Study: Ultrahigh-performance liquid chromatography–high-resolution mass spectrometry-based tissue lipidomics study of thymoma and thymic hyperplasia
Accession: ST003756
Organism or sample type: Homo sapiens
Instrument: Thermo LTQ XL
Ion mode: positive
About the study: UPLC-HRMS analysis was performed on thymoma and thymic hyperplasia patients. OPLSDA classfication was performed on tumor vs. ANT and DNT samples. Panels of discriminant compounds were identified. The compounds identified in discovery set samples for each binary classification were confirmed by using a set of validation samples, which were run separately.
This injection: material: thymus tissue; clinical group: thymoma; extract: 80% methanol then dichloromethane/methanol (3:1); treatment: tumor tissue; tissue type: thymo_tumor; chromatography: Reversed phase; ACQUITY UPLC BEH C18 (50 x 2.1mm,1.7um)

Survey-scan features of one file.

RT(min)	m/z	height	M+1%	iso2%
17.30	931.851	9.4e4	-	-
17.30	100.539	5.7e4	-	-
17.30	100.650	3.2e4	-	-
17.30	909.787	2.5e4	61	23
17.32	932.864	9.1e4	48	16
17.32	384.371	1.5e4	-	-
17.33	956.863	2.4e4	61	-
17.33	925.761	1.9e4	40	20
17.33	908.855	1.0e4	-	-
17.33	899.745	9.4e3	73	41
17.35	883.771	2.3e4	66	-
17.35	198.192	1.5e4	-	-
17.37	384.336	3.4e4	-	-
17.37	384.357	3.4e4	-	-
17.41	200.064	1.0e4	-	-
17.41	862.820	8.7e3	71	-
17.43	892.831	2.4e4	51	-
17.43	867.818	9.6e3	-	-
17.46	116.143	7.0e4	-	-
17.49	866.816	1.4e4	-	-
17.51	918.847	1.3e4	64	-
17.53	198.192	1.3e4	-	-
17.59	907.851	5.6e4	-	-
17.59	880.832	5.0e4	46	17
17.59	958.878	2.3e4	80	-
17.61	384.364	1.6e4	-	-
17.64	116.070	4.9e4	-	-
17.69	920.862	1.9e4	-	-
17.71	894.847	1.2e4	60	-
17.71	121.125	9.5e3	-	-
17.72	338.332	1.7e4	29	-
17.72	200.057	8.9e3	-	-
17.76	921.865	1.2e4	-	-
17.77	946.878	1.1e4	68	-
17.80	198.197	1.2e4	-	-
17.89	228.196	6.1e4	-	-
17.89	385.337	9.3e3	-	-
